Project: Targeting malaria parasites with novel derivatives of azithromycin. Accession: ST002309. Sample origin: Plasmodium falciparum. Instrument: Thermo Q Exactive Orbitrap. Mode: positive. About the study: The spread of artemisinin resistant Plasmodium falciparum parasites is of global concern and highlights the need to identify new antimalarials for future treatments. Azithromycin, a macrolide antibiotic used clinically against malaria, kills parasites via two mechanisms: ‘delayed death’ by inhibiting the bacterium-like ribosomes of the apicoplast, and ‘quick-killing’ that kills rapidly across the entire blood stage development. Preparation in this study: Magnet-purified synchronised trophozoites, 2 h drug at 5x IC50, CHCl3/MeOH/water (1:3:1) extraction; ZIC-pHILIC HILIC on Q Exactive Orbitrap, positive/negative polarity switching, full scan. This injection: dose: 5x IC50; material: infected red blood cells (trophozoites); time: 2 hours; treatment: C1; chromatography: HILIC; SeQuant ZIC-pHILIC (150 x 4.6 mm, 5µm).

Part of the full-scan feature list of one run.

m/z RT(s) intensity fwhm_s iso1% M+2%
159.113 1662 1.5e5 5 - -
156.113 1662 1.4e5 10 - -
227.084 1662 1.1e5 10 - -
209.190 1662 7.1e4 11 - -
167.107 1662 6.7e4 9 - -
254.175 1663 1.4e5 11 - -
399.251 1663 1.4e5 15 - -
410.336 1663 7.3e4 8 - -
186.185 1663 6.8e4 10 - -
232.190 1664 1.6e5 14 - -
268.191 1664 1.6e5 9 - -
340.093 1664 9.4e4 9 - -
186.149 1664 9.0e4 12 - -
210.169 1665 1.0e5 12 - -
156.138 1665 8.6e4 12 - -
174.149 1666 1.1e5 7 - -
129.102 1666 8.4e4 6 - -
208.170 1667 1.1e5 14 - -
212.086 1667 9.9e4 8 - -
730.545 1667 1.3e5 9 - -
354.285 1667 1.2e5 8 - -
121.072 1668 1.4e5 15 - -
163.075 1668 1.2e5 23 - -
210.149 1672 1.1e5 14 - -
453.077 1677 1.6e5 13 - -
92.045 1678 1.2e5 26 - -
354.286 1679 1.4e5 11 - -
85.189 1682 1.5e5 30 - -
97.684 1688 1.6e5 21 - -
499.402 1688 1.4e5 6 - -
475.830 1689 1.4e5 6 - -
744.561 1692 1.5e5 10 - -
123.055 1692 8.8e4 12 - -
130.123 1695 9.2e4 10 - -
194.154 1695 9.2e4 11 - -
178.123 1698 1.5e5 5 - -
332.258 1698 1.5e5 11 - -
163.133 1699 7.4e4 7 - -
199.170 1700 1.1e5 17 - -
152.057 1701 1.5e5 92 - -
280.162 1701 1.0e5 4 - -
152.071 1701 9.9e4 9 - -
313.143 1701 8.7e4 8 - -
428.425 1702 9.7e4 11 - -
193.142 1702 7.1e4 10 - -
151.096 1702 6.8e4 9 - -
277.200 1702 6.4e4 8 - -
805.579 1702 6.1e4 7 - -
764.639 1702 1.6e5 28 49 -
258.135 1702 1.1e5 16 - -
229.144 1702 9.8e4 8 - -
329.006 1702 9.7e4 14 - -
447.916 1702 8.7e4 5 - -
327.009 1702 8.5e4 17 - -
120.056 1702 8.3e4 17 - -
752.527 1702 3.6e4 6 - -
175.123 1703 7.2e4 12 - -
150.091 1703 7.0e4 12 - -
430.888 1703 6.9e4 13 - -
227.156 1703 6.3e4 9 - -
173.129 1703 6.1e4 8 - -
268.104 1704 9.5e4 10 - -
150.113 1704 6.7e4 20 - -
163.123 1704 5.8e4 10 - -
156.113 1704 5.4e4 9 - -
159.113 1704 5.0e4 5 - -
273.185 1704 2.8e4 17 - -
232.128 1705 9.1e4 13 - -
800.623 1705 5.0e4 14 - -
250.051 1705 4.0e4 8 - -
142.123 1705 3.8e4 32 - -
136.076 1706 7.8e4 14 - -
304.248 1706 6.6e4 43 - -
413.288 1706 3.5e4 9 - -
449.912 1706 3.4e4 7 - -
219.175 1706 2.5e4 4 - -
186.912 1706 2.4e4 5 - -
113.071 1706 2.4e4 6 - -
228.134 1706 2.4e4 11 - -
116.107 1707 6.4e4 22 - -
112.051 1707 5.4e4 24 - -
195.113 1707 3.8e4 16 - -
429.428 1707 3.2e4 10 - -
713.610 1707 2.7e4 7 - -
136.062 1708 1.0e5 26 - -
142.948 1708 3.6e4 34 - -
752.640 1708 2.8e4 7 - -
148.039 1708 2.4e4 6 - -
180.102 1708 2.4e4 10 - -
245.201 1709 4.3e4 14 - -
453.430 1709 3.4e4 21 - -
413.791 1709 2.9e4 8 - -
290.125 1709 2.7e4 6 - -
138.066 1710 3.6e4 24 - -
193.095 1710 3.2e4 54 - -
168.123 1710 2.6e4 6 - -
235.119 1712 1.5e5 20 - -
174.128 1712 5.0e4 10 - -
155.056 1712 2.6e4 6 - -
160.097 1712 2.5e4 10 - -
432.886 1713 3.7e4 19 - -
453.239 1713 2.9e4 25 - -
428.425 1714 7.2e4 25 - -
544.509 1716 3.1e4 29 - -
160.133 1716 2.3e4 8 - -
100.076 1716 2.3e4 14 - -
138.055 1717 3.0e4 9 - -
154.097 1717 2.6e4 14 - -
235.080 1718 4.0e4 37 - -
219.009 1719 3.4e4 13 - -
182.067 1719 2.9e4 19 - -
340.315 1719 2.9e4 17 - -
536.541 1719 2.5e4 11 - -
340.294 1720 3.7e4 7 - -
156.081 1720 2.5e4 12 - -
144.081 1720 2.4e4 15 - -
130.065 1722 3.1e4 29 - -
118.086 1723 3.5e4 38 - -
227.138 1724 4.1e4 21 - -
227.206 1724 2.9e4 17 - -
126.027 1724 2.4e4 16 - -
276.109 1725 3.5e4 5 - -
146.060 1726 2.6e4 15 - -
230.140 1726 2.6e4 31 - -
340.191 1727 3.4e4 25 - -
290.186 1728 3.4e4 5 - -
522.526 1729 4.5e4 33 23 -
227.129 1729 4.1e4 19 - -
429.429 1730 3.7e4 5 - -
227.213 1732 5.2e4 9 - -
191.090 1732 4.6e4 28 - -
340.329 1732 4.4e4 9 - -
130.967 1732 3.3e4 25 - -
215.212 1732 2.4e4 13 - -
187.181 1733 2.8e4 23 - -
794.721 1734 2.3e4 18 - -
172.076 1735 4.3e4 29 - -
230.079 1737 8.6e4 35 - -
166.975 1737 4.9e4 42 - -
424.024 1737 3.0e4 28 - -
246.196 1738 2.6e4 22 - -
173.165 1739 3.5e4 36 - -
177.091 1739 3.3e4 65 - -
630.548 1739 2.8e4 23 - -
453.258 1740 2.8e4 38 - -
453.451 1740 2.7e4 7 - -
510.525 1741 3.5e4 13 - -
174.039 1741 3.3e4 41 - -
88.076 1741 2.4e4 9 - -
434.883 1741 2.4e4 5 - -
212.033 1742 5.0e4 156 - -
343.307 1744 5.3e4 20 - -
340.315 1745 2.6e4 10 - -
815.697 1746 3.0e4 7 - -
496.509 1752 3.5e4 19 - -
428.425 1753 6.1e4 6 - -
536.541 1753 3.6e4 17 - -
453.429 1753 2.8e4 16 - -
221.117 1753 2.8e4 10 - -
579.591 1753 2.6e4 11 - -
340.294 1754 3.9e4 12 - -
208.170 1754 3.3e4 14 - -
227.194 1754 3.2e4 29 - -
250.051 1754 2.3e4 21 - -
225.196 1757 1.0e5 41 17 -
340.338 1758 5.5e4 3 - -
227.139 1758 5.2e4 4 - -
227.218 1758 5.0e4 3 - -
340.192 1758 5.0e4 13 - -
701.632 1760 2.7e4 6 - -
296.052 1762 4.7e4 85 - -
340.315 1764 2.4e4 8 - -
277.180 1766 3.4e4 13 - -
548.542 1766 2.7e4 16 - -
196.133 1766 2.3e4 14 - -
362.023 1767 3.4e4 37 - -
212.074 1768 2.4e4 14 - -
578.588 1770 5.6e4 148 - -
139.050 1770 2.8e4 29 - -
576.571 1770 2.6e4 5 - -
580.602 1770 2.5e4 16 - -
524.540 1771 4.3e4 51 47 -
340.204 1771 2.7e4 28 - -
413.288 1771 2.6e4 16 - -
112.087 1773 4.2e4 50 - -
340.332 1774 4.2e4 7 - -
538.555 1774 4.0e4 51 - -
227.213 1774 3.8e4 8 - -
820.737 1774 2.7e4 37 - -
340.175 1774 2.5e4 6 - -
340.718 1774 2.5e4 21 - -
104.071 1775 2.8e4 34 - -
310.243 1775 2.3e4 17 - -
453.447 1777 2.8e4 9 - -
227.130 1777 2.8e4 16 - -
340.180 1778 2.9e4 9 - -
154.072 1779 2.4e4 7 - -
551.560 1781 3.9e4 77 - -
564.571 1785 3.2e4 16 - -
538.555 1785 3.2e4 18 - -
184.920 1785 2.4e4 6 - -
227.206 1785 2.3e4 10 - -
552.571 1786 4.9e4 95 36 -
342.265 1786 3.0e4 6 - -
846.752 1786 2.3e4 16 - -
453.430 1787 2.7e4 10 - -
340.315 1789 3.2e4 20 - -
340.191 1790 4.5e4 12 49 -
227.138 1790 4.1e4 9 - -
453.239 1790 4.0e4 9 - -
340.339 1790 3.5e4 14 39 -
227.219 1790 2.9e4 11 - -
453.467 1790 2.8e4 5 - -
257.150 1790 2.6e4 7 - -
900.800 1790 2.3e4 8 - -
340.042 1791 4.2e4 41 - -
227.129 1795 3.3e4 9 - -
453.221 1795 3.1e4 7 - -
453.258 1799 3.0e4 13 - -
405.199 1799 2.3e4 10 - -
822.753 1800 3.7e4 38 - -
227.145 1800 2.9e4 8 - -
836.770 1801 2.6e4 17 73 -
227.156 1802 2.7e4 21 - -
340.294 1804 3.5e4 56 - -
815.699 1806 3.1e4 33 - -
340.718 1806 2.8e4 48 - -
874.783 1809 3.4e4 19 - -
185.042 1809 2.5e4 11 - -
447.916 1810 2.9e4 26 - -
340.204 1812 3.8e4 44 - -
317.172 1812 3.0e4 16 - -
227.145 1812 2.7e4 6 - -
224.100 1816 2.7e4 13 - -
848.767 1817 3.0e4 81 - -
566.586 1819 3.1e4 9 - -
332.257 1819 2.3e4 14 - -
227.138 1821 3.7e4 7 - -
340.315 1821 3.5e4 51 - -
453.429 1821 2.9e4 24 - -
435.333 1821 2.7e4 30 - -
310.243 1821 2.6e4 5 - -
274.274 1822 8.1e4 41 - -
184.920 1823 2.6e4 22 - -
198.128 1825 3.1e4 13 - -
701.630 1825 2.8e4 16 - -
142.123 1825 2.4e4 8 - -
88.076 1827 2.8e4 10 - -
227.220 1827 2.6e4 25 - -
340.804 1827 2.3e4 22 - -
453.258 1829 3.1e4 21 - -
340.329 1831 4.7e4 9 - -
227.130 1831 4.1e4 6 - -
227.213 1831 3.6e4 9 - -
834.753 1831 2.5e4 10 - -
702.494 1831 2.3e4 5 - -
340.178 1832 4.3e4 7 - -
606.618 1836 3.2e4 46 - -
227.156 1838 2.7e4 26 - -
453.396 1839 3.4e4 16 - -
428.425 1840 6.1e4 6 34 -
165.055 1840 4.7e4 12 - -
221.117 1840 3.9e4 10 - -
340.193 1840 3.4e4 9 - -
227.138 1840 2.8e4 6 - -
340.804 1841 2.6e4 8 - -
227.194 1842 2.8e4 41 - -
213.178 1842 2.3e4 14 - -
579.865 1843 2.5e4 9 - -
227.139 1846 3.3e4 10 - -
453.463 1847 3.3e4 20 - -
877.804 1849 3.4e4 79 - -
340.192 1850 4.5e4 10 47 -
453.239 1850 3.7e4 7 - -
227.219 1851 3.3e4 5 - -
227.214 1856 6.4e4 4 - -
453.258 1856 3.5e4 14 - -
428.425 1856 3.2e4 10 - -
606.617 1856 3.2e4 21 - -
212.129 1856 2.4e4 13 - -
510.525 1856 2.3e4 5 - -
701.630 1857 2.5e4 19 - -
227.156 1857 2.4e4 13 - -
152.057 1861 2.8e4 11 - -
88.076 1862 2.7e4 15 - -
340.339 1864 4.4e4 14 - -
332.258 1865 2.4e4 30 - -
246.243 1866 4.3e4 35 - -
340.804 1867 2.8e4 8 - -
342.266 1867 2.8e4 10 - -
435.332 1868 2.6e4 14 - -
277.179 1869 3.1e4 11 - -
453.468 1870 2.4e4 4 - -
129.957 1870 2.3e4 8 - -
235.137 1871 2.3e4 11 - -
653.990 1875 2.3e4 4 - -
413.792 1877 2.6e4 19 - -
340.718 1880 2.5e4 12 - -
277.731 1880 2.6e4 12 - -
428.425 1883 4.6e4 16 - -
227.145 1883 2.8e4 23 - -
163.075 1883 2.7e4 6 - -
701.631 1883 2.9e4 5 - -
663.848 1883 2.6e4 10 - -
453.258 1884 3.3e4 26 - -
453.396 1886 3.9e4 10 - -
227.194 1886 3.3e4 55 - -
227.129 1886 3.1e4 21 - -
850.783 1889 4.1e4 17 - -
227.138 1890 5.7e4 26 - -
277.180 1890 3.0e4 25 - -
447.916 1890 2.8e4 10 - -
566.586 1890 2.7e4 7 - -
317.172 1892 3.3e4 19 - -
236.073 1892 2.5e4 6 - -
340.718 1893 2.8e4 12 - -
340.190 1895 7.8e4 19 44 -
196.134 1895 2.6e4 4 - -
340.179 1898 2.8e4 6 - -
227.131 1898 2.5e4 5 - -
340.329 1899 3.8e4 6 - -
453.450 1899 2.8e4 6 - -
836.770 1900 2.7e4 5 - -
208.939 1900 2.3e4 12 - -
946.794 1901 2.8e4 14 - -
142.123 1903 2.3e4 38 - -
150.027 1905 3.4e4 6 - -
145.142 1906 3.1e4 16 - -
601.848 1908 2.5e4 5 - -
88.076 1911 2.8e4 10 - -
227.220 1912 3.9e4 21 - -
453.468 1912 3.3e4 13 - -
